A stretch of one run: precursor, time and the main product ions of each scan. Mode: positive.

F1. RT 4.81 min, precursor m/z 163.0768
VERY STRONG	163.0779
STRONG	105.0333
MEDIUM	137.0098
WEAK	97.0654	139.9851	146.8622

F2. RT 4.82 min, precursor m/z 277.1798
VERY STRONG	93.0713	94.0731	135.0909	137.1020	153.0205	180.9927	181.1139	201.1656	205.1060	215.0063	231.1108	233.1258	243.1793	261.2356
STRONG	109.1038	135.1156	215.8769	237.1855	242.1892	271.1023	273.9215

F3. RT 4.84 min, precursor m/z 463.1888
VERY STRONG	463.1926
MEDIUM	105.0301	105.0705	163.0785	177.1202	189.1138	201.0914	243.0811	244.0939	251.0996	261.0666	301.1207	310.1326	318.1536	341.1434	342.1673	345.1975	347.1727	387.1335	403.1911	449.2675	460.3127	461.2522
WEAK	111.0268	167.0980	218.1232	251.1618	269.1338	277.1827	301.0665	305.2458	313.1449	331.0954	378.1728	451.1849	458.3386

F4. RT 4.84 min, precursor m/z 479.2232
VERY STRONG	233.0772
STRONG	269.1384
MEDIUM	234.0826	267.1641
WEAK	243.1292

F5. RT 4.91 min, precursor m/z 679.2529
VERY STRONG	337.1047	365.1357
STRONG	366.1392
MEDIUM	338.1078

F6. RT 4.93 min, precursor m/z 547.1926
VERY STRONG	337.1061
MEDIUM	233.0772	234.0688	335.0952	338.1113	545.3445
WEAK	86.1018	337.2363	545.2879

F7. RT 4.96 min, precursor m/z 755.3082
VERY STRONG	755.3096
STRONG	695.2831
MEDIUM	169.1048	253.1341	253.1588	335.1511	635.2799	636.2719	696.2699
WEAK	113.0648	162.0952	167.0837	173.1120	195.1179	209.1382	219.1340	221.1246	225.1125	274.1368	289.1443	298.1159	313.1729	353.1745	354.2081	366.1279	367.2024	377.1570	395.1789	417.2363	425.1791	455.2035	515.2230	566.3361	575.2444	576.2319	752.4899

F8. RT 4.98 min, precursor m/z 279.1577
VERY STRONG	279.1610
MEDIUM	97.0951	139.1508	153.0903	169.1187	177.1306	179.0708	219.1173	233.1304	261.1772	263.2058
WEAK	86.0416	108.0472	219.9392	223.0022	223.0784

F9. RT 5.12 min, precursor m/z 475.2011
VERY STRONG	117.0948	149.0561	163.0785	233.0838	258.0993	475.2066
STRONG	89.0624	106.0412	111.0786	143.1641	147.0993	148.1167	149.0297	161.0549	164.0835	167.0269	192.0604	199.1062	203.1233	213.1610	221.1359	223.0616	240.0887	243.0904	260.9870	262.1007	267.0581	269.1761	273.0246	275.0420	295.1177	329.2097	355.1817	356.1740	362.1413	473.2492

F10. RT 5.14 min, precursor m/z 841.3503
VERY STRONG	841.3422
STRONG	781.3369
MEDIUM	180.0865	209.1286	221.0865	237.1563	339.1978	601.2658	661.2695	721.2958	782.2910	782.3417	839.4368
WEAK	95.0391	147.0745	189.0914	189.1341	201.1225	208.0098	215.1414	221.1117	253.1743	279.1761	307.1228	310.1403	399.1468	427.2661	437.2164	449.2478	509.2651	541.2340	602.1922	707.3061	722.2851	782.2145	783.3075

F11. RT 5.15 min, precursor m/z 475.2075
VERY STRONG	163.0744
STRONG	177.0286	205.1213	233.0640	243.1164	257.0930
MEDIUM	139.1123	149.0084	149.0474	157.0900	181.1241	193.0738	227.1121	233.0354	233.0826	239.1181	258.1565	261.0874	262.0878	263.0739	265.0737	265.1381	277.2300	291.1266	333.1781	342.1382	345.2127	346.0960	355.1780	373.2322	415.0973	429.2692	471.2205	472.2527	473.2414	473.2838

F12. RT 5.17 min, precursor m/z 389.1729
VERY STRONG	389.1743
STRONG	93.0571	93.0723	115.0814	133.1093	135.1143	169.0841	172.9475	183.0954	189.1630	201.1489	233.0774	273.1419	330.0952	333.0811	333.1099	341.1255	342.1357	353.2679	356.3111	358.2226	359.1588	378.1206	387.2181
MEDIUM	211.1031	211.1539	234.0815	349.1703	353.1663	353.2173	355.2836	360.1497	361.1053	370.2994	371.1493	387.2642

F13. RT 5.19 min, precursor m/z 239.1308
VERY STRONG	163.0773
STRONG	105.0261
MEDIUM	85.0674	99.0788	105.0380	113.0639	123.0458	163.0281	163.0380	164.0643	200.0593	211.1619

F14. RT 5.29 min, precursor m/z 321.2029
VERY STRONG	321.2023
MEDIUM	91.0624	105.0334	133.1044	154.9196	163.0960	179.0073	193.1111	245.1866	259.1912	266.1652	287.1961	294.2132	306.1025	319.1872	319.3090
WEAK	183.0939

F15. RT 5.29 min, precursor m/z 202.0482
VERY STRONG	202.0467
MEDIUM	110.1061	145.0284	174.0518	197.0181

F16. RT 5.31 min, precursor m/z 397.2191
VERY STRONG	123.0821	151.1528	160.9870	163.1079	209.1652	233.0407	246.1645	251.1245	285.0436	317.1603	335.1985	337.0917	353.1676	357.1932	369.2070	380.2359	395.1707	395.2379
STRONG	107.0934	137.0650	176.9753	221.1003	243.0839	261.0915	265.1434	279.2181	301.1948	314.2156	317.2017	335.0804	335.1242	335.3354	340.1798	371.0855	379.2226	395.1389

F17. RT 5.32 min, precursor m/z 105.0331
VERY STRONG	105.0346
STRONG	105.0161
MEDIUM	104.9927

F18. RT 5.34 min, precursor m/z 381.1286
VERY STRONG	381.1247
MEDIUM	98.9837	99.0536	137.0587	151.0357	192.1265	205.0377	217.0729	225.1486	254.1813	257.2031	262.1901	299.0822	303.1883	315.2263	331.2098	341.0599	353.2138	361.2090	365.2501	366.1771	379.1175	379.2063	379.2446	379.2910
WEAK	208.8301

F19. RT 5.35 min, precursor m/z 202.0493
VERY STRONG	202.0470
MEDIUM	161.0840	183.1362	187.1037

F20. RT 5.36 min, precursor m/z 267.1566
VERY STRONG	267.1552
MEDIUM	139.1101	188.0250	224.1671	234.1245	251.1605
WEAK	265.1800

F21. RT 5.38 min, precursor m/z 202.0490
VERY STRONG	202.0499
MEDIUM	99.0432	117.0967	159.0802	183.0968	183.1544	195.0864
WEAK	199.2348

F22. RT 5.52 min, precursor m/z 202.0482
VERY STRONG	202.0513
STRONG	109.1046	145.1223

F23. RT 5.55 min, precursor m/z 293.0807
VERY STRONG	293.0808
MEDIUM	95.0878	149.0618	151.0691	291.1749
WEAK	115.0699	135.1115	141.1300	169.1143	171.1165	175.1489	177.0841	195.0604	195.9116	223.0258	275.1785	275.1987	277.1909	277.2211	285.0656	289.1772	291.2342

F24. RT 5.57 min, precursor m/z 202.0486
VERY STRONG	202.0466
MEDIUM	97.1071	115.9940

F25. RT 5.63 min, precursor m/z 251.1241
VERY STRONG	251.1262
MEDIUM	85.0632	163.1094	169.0920	205.0044	209.1314
WEAK	233.1306

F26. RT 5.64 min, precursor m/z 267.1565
VERY STRONG	97.0681	141.1016	160.9905	195.0395	205.1990	239.2125	249.0901	249.1389	249.1880
STRONG	169.0832	209.1158	233.1832	265.1016	265.1670	265.1866
MEDIUM	99.0363

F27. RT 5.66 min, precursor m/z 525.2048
VERY STRONG	525.2084
MEDIUM	105.0204	172.1108	173.1138	177.1328	243.0805	253.1263	253.1472	254.1571	261.1171	297.2026	305.0708	305.1081	341.2366	365.1400	379.2303	403.1501	409.0948	507.3224	511.3508	523.2878	523.3224
WEAK	157.1079	189.0215	215.1693	285.0339	294.2121	296.2336	307.1111	364.1953	391.2589	409.0593	409.9281	465.8116	502.2516	505.3065

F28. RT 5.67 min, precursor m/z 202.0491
VERY STRONG	202.0515
MEDIUM	99.0478	114.0337	189.1164
WEAK	175.9134	179.1095	189.9990

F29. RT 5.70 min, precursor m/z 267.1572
VERY STRONG	91.0598	155.1125	177.0998	245.0492	249.1965	265.1751
STRONG	183.1036	256.0410

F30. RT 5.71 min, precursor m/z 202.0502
VERY STRONG	202.0506
STRONG	174.0570

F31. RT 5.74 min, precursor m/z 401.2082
VERY STRONG	163.0709	345.1401	371.2155	399.2758	399.3197
STRONG	135.0603	149.0611	160.9946	164.0775	177.1562	178.9884	194.1352	227.1226	246.2153	256.2110	265.1709	277.1754	280.1895	285.1464	289.0967	289.1952	305.1287	309.2328	313.1902	336.2502	345.0876	370.0459	382.3035	398.9833	399.1055	399.3482
MEDIUM	257.2050	267.0382	368.2080	384.3835

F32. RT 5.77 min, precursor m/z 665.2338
VERY STRONG	337.1036	351.1190
MEDIUM	338.1107	352.1197	663.4196

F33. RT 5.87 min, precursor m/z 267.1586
VERY STRONG	267.1582
STRONG	133.1056	135.1205	231.2188	249.2226
MEDIUM	91.0160	109.0632	121.0719	149.1355	157.0631	190.9725	197.1238	241.7562	249.1407	265.1882

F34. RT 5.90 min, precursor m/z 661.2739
VERY STRONG	337.1133	347.1625
STRONG	337.0850	338.1168	345.1794	365.1386
MEDIUM	177.1228	184.0782	233.0793	243.1558	247.1733	266.0449	276.1972	291.2284	311.1978	318.1847	333.1871	334.2043	338.0594	345.1656	346.2244	347.0735	348.1563	349.1719	350.2032	362.2469	365.0899	365.2564	367.0981	449.2146	483.3531	518.3271	612.3866	638.4311	642.4732	659.3854

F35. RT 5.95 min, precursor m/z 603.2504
VERY STRONG	261.1089	365.1343
STRONG	366.1438
MEDIUM	262.1196
WEAK	259.0945

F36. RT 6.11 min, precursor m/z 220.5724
VERY STRONG	105.0323	163.0735	215.0250
STRONG	197.0136
MEDIUM	115.9724	163.9350	193.1349	200.9951

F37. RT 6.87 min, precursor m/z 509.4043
VERY STRONG	133.0860	327.1979	509.3981
STRONG	177.1166	271.2679	315.2883	328.2050
MEDIUM	90.0630	105.0165	131.0760	133.0426	149.0532	181.1973	183.1955	184.1848	191.1387	195.0733	211.0967	213.0815	239.1367	239.1570	250.1060	257.1797	283.1684	299.2621	316.2855	321.2164	327.1234	384.3332	403.3292	409.2113	421.3556	481.2386	491.3622	507.2990	507.3278

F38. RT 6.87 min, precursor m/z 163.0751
VERY STRONG	105.0340	163.0724
MEDIUM	106.0386

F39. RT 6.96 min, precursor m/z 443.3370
VERY STRONG	443.3347
WEAK	93.0782	109.1028	141.0935	157.0695	157.0972	159.1258	163.0773	167.0602	179.1928	189.1063	191.1326	191.1837	201.1146	206.0846	213.0582	215.1563	215.1821	233.0771	259.0279	259.1058	261.1743	271.2032	353.1488	371.2856	372.0846	389.1482	389.1677	390.1638	405.3620	423.3387	425.1356	425.3971	427.3512	428.3286	441.2342

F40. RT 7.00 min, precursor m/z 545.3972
VERY STRONG	545.4016
STRONG	337.1062
MEDIUM	267.1185	289.1005	338.1141
WEAK	95.0526	128.0829	149.0564	179.1508	206.1162	224.1615	227.1267	233.0412	233.0759	246.1369	277.2213	326.3634	327.1559	336.9694	338.0844	339.1179	339.2055	355.2897	362.2307	368.1837	368.4521	426.2179	445.3323	457.8138	470.2709	471.2882	471.3420	509.3806	528.3293	542.4727	543.3459

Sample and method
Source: Homo sapiens
MS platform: maXis
Treatment: decomposition of donor body outdoors
Method: reverse phase C18, positive ESI, maXis II
Material: skin swab
Extract: 80% methanol
Clinical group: deceased
Title: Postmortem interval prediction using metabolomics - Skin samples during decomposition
